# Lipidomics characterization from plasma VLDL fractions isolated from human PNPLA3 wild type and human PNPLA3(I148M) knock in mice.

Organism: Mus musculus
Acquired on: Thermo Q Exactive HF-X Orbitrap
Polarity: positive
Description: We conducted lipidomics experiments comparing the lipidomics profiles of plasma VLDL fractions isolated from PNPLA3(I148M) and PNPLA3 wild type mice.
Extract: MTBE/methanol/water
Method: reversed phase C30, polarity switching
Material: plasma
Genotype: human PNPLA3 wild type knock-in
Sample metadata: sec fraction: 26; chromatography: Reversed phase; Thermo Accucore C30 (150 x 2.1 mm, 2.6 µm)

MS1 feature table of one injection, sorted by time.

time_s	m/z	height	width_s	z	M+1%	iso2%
1493	207.085	4.0e5	135	-	-	-
1493	1099.093	2.5e5	107	-	-	-
1493	814.715	2.4e5	129	-	-	-
1493	263.082	2.3e5	144	-	-	-
1493	686.440	1.8e5	112	-	-	-
1493	214.180	1.8e5	42	-	-	-
1493	218.108	1.5e5	10	-	-	-
1494	679.576	8.1e5	133	-	-	-
1494	551.241	3.4e5	144	-	-	-
1494	740.701	1.7e5	6	-	-	-
1494	295.151	1.7e5	19	-	-	-
1494	272.186	1.5e5	24	-	-	-
1495	278.160	1.8e5	3	-	-	-
1495	638.628	1.6e5	4	-	-	-
1496	225.207	1.8e5	23	-	-	-
1496	453.325	1.8e5	39	-	-	-
1496	533.541	1.7e5	14	-	-	-
1496	361.233	1.7e5	22	-	-	-
1498	378.321	2.3e5	11	-	-	-
1498	240.153	1.7e5	17	-	-	-
1499	373.183	2.4e5	151	-	-	-
1499	320.256	2.3e5	134	-	-	-
1499	246.120	2.1e5	34	-	-	-
1499	510.404	2.0e5	24	-	-	-
1499	419.315	1.9e5	35	-	-	-
1499	232.165	1.7e5	9	-	-	-
1499	210.085	1.7e5	23	-	-	-
1499	283.080	3.1e5	153	-	-	-
1499	248.135	2.7e5	70	-	-	-
1499	740.578	2.7e5	109	-	-	-
1499	267.143	1.6e5	40	-	-	-
1499	309.153	1.6e5	22	-	-	-
1499	270.156	1.5e5	5	-	-	-
1500	299.110	5.5e5	138	-	-	-
1500	744.673	2.3e5	59	-	-	-
1500	505.509	2.1e5	24	-	-	-
1500	291.254	2.0e5	32	-	-	-
1500	765.720	1.8e5	12	-	-	-
1500	281.234	1.6e5	14	-	-	-
1500	743.678	1.6e5	23	-	-	-
1501	234.097	8.5e5	157	-	-	-
1501	344.176	3.7e5	135	-	-	-
1501	415.211	3.4e5	175	-	-	-
1501	349.235	1.8e5	32	-	-	-
1501	408.332	1.6e5	17	-	-	-
1501	325.260	1.6e5	4	-	-	-
1501	293.197	1.5e5	9	-	-	-
1502	329.157	1.6e5	9	-	-	-
1503	986.890	3.6e5	137	-	-	-
1504	740.701	1.7e5	16	-	-	-
1505	321.264	1.8e5	13	-	-	-
1505	1049.131	1.7e5	16	-	-	-
1505	407.335	1.6e5	24	-	-	-
1505	264.181	1.6e5	10	-	-	-
1505	875.756	1.5e5	10	-	-	-
1505	286.134	1.5e5	7	-	-	-
1506	770.689	3.1e5	134	-	-	-
1506	343.246	2.2e5	144	-	-	-
1506	496.385	1.7e5	18	-	-	-
1506	321.166	1.6e5	6	-	-	-
1506	600.469	1.6e5	17	-	-	-
1506	1154.153	1.7e5	27	-	-	-
1506	477.478	1.6e5	19	-	-	-
1506	994.072	1.5e5	8	-	-	-
1507	233.079	2.9e5	190	-	-	-
1507	637.625	2.2e5	53	-	-	-
1507	735.638	2.1e5	51	-	-	-
1507	384.347	1.8e5	40	-	-	-
1507	542.427	1.7e5	28	-	-	-
1508	517.257	5.2e5	136	-	-	-
1508	231.120	2.5e5	125	-	-	-
1508	766.717	2.5e5	145	-	-	-
1509	214.180	1.8e5	18	-	-	-
1509	266.148	1.6e5	8	-	-	-
1509	549.482	1.5e5	12	-	-	-
1509	547.289	1.5e5	18	-	-	-
1510	369.298	3.0e5	91	-	-	-
1510	281.172	1.9e5	25	-	-	-
1511	722.590	5.8e5	135	-	-	-
1511	739.572	4.8e5	132	-	-	-
1511	283.224	3.4e5	149	-	-	-
1511	726.611	3.2e5	129	-	-	-
1511	705.591	3.0e5	130	-	-	-
1511	308.243	2.3e5	146	-	-	-
1511	669.628	1.6e5	7	-	-	-
1512	680.579	3.9e5	134	-	-	-
1512	262.050	2.2e5	151	-	-	-
1513	751.633	2.5e5	142	-	-	-
1513	343.224	2.5e5	133	-	-	-
1516	341.266	5.1e5	138	-	-	-
1516	270.142	2.4e5	147	-	-	-
1517	248.112	2.8e5	44	-	-	-
1517	261.196	2.3e5	30	-	-	-
1517	429.319	2.2e5	36	-	-	-
1517	220.106	2.2e5	134	-	-	-
1517	231.120	1.8e5	4	-	-	-
1518	399.308	8.5e5	8	-	-	-
1518	253.127	8.5e5	134	-	-	-
1518	297.122	4.6e5	222	-	-	-
1518	281.159	3.0e5	5	-	-	-
1518	219.145	2.7e5	181	-	-	-
1518	251.125	2.5e5	15	-	-	-
1518	316.172	2.5e5	4	-	-	-
1518	241.070	2.4e5	85	-	-	-
1518	425.287	2.3e5	135	-	-	-
1519	213.087	8.0e5	6	-	-	-
1519	226.191	6.2e5	11	-	-	-
1519	243.182	5.2e5	42	-	-	-
1519	229.166	5.1e5	23	-	-	-
1519	214.130	4.6e5	24	-	-	-
1519	385.292	3.7e5	7	-	-	-
1519	276.157	2.9e5	10	-	-	-
1519	457.277	2.8e5	38	-	-	-
1519	240.171	2.3e5	34	-	-	-
1519	212.176	2.2e5	31	-	-	-
1519	307.213	2.0e5	23	-	-	-
1519	277.069	1.8e5	5	-	-	-
1519	275.147	1.7e5	25	-	-	-
1520	241.096	6.4e5	14	-	-	-
1520	415.303	5.7e5	9	-	-	-
1520	311.144	5.7e5	9	-	-	-
1520	221.101	5.3e5	8	-	-	-
1520	261.131	5.3e5	57	-	-	-
1520	231.145	5.2e5	12	-	-	-
1520	283.176	5.1e5	15	-	-	-
1520	277.239	5.1e5	53	-	-	-
1520	279.181	5.0e5	12	-	-	-
1520	443.335	4.8e5	11	-	-	-
1520	224.176	4.5e5	157	-	-	-
1520	295.213	4.3e5	15	-	-	-
1520	258.156	4.0e5	10	-	-	-
1520	243.145	4.0e5	39	-	-	-
1520	235.119	4.0e5	7	-	-	-
1520	240.108	3.6e5	8	-	-	-
1520	210.160	3.4e5	18	-	-	-
1520	309.228	3.3e5	41	-	-	-
1520	263.149	3.0e5	36	-	-	-
1520	249.133	2.8e5	11	-	-	-
1520	363.250	2.5e5	22	-	-	-
1520	271.176	2.3e5	40	-	-	-
1520	232.155	2.1e5	161	-	-	-
1520	387.211	1.8e5	4	-	-	-
1520	395.240	1.7e5	7	-	-	-
1520	251.111	8.0e5	141	-	-	-
1520	301.162	7.9e5	8	-	-	-
1520	265.166	7.9e5	10	-	-	-
1520	255.181	7.4e5	31	-	-	-
1520	289.162	6.4e5	8	-	-	-
1520	243.111	5.6e5	41	-	-	-
1520	224.158	5.3e5	12	-	-	-
1520	295.249	5.3e5	10	-	-	-
1520	277.140	5.0e5	19	-	-	-
1520	255.075	5.0e5	14	-	-	-
1520	361.233	4.6e5	6	-	-	-
1520	260.135	4.5e5	12	-	-	-
1520	244.140	4.2e5	10	-	-	-
1520	280.176	3.9e5	12	-	-	-
1520	267.156	3.5e5	19	-	-	-
1520	277.202	3.1e5	19	-	-	-
1520	296.133	3.1e5	10	-	-	-
1520	282.192	3.0e5	19	-	-	-
1520	241.129	3.0e5	186	-	-	-
1520	282.117	2.7e5	203	-	-	-
1520	343.235	2.6e5	4	-	-	-
1520	311.208	2.5e5	7	-	-	-
1520	247.078	2.5e5	4	-	-	-
1520	305.157	2.5e5	18	-	-	-
1520	285.192	2.4e5	17	-	-	-
1520	257.114	2.4e5	9	-	-	-
1520	330.188	2.3e5	9	-	-	-
1520	243.091	2.0e5	6	-	-	-
1520	296.208	2.0e5	20	-	-	-
1520	347.194	1.9e5	5	-	-	-
1520	294.192	1.8e5	6	-	-	-
1520	392.994	1.7e5	9	-	-	-
1521	294.939	8.9e5	6	-	-	-
1521	313.198	8.5e5	12	-	-	-
1521	265.202	7.8e5	14	-	-	-
1521	249.171	6.8e5	10	-	-	-
1521	362.926	5.6e5	5	-	-	-
1521	313.161	5.5e5	9	-	-	-
1521	288.922	5.3e5	7	-	-	-
1521	282.156	5.1e5	7	-	-	-
1521	270.156	4.7e5	9	-	-	-
1521	317.157	4.4e5	22	-	-	-
1521	254.124	4.4e5	12	-	-	-
1521	274.151	3.7e5	7	-	-	-
1521	219.161	3.7e5	14	-	-	-
1521	262.129	3.1e5	7	-	-	-
1521	210.135	3.0e5	10	-	-	-
1521	381.224	3.0e5	12	-	-	-
1521	322.162	2.8e5	10	-	-	-
1521	255.145	2.8e5	13	-	-	-
1521	276.145	2.7e5	5	-	-	-
1521	220.119	2.7e5	12	-	-	-
1521	305.197	2.6e5	9	-	-	-
1521	212.114	2.6e5	4	-	-	-
1521	297.192	2.5e5	14	-	-	-
1521	335.144	2.5e5	11	-	-	-
1521	383.215	2.5e5	6	-	-	-
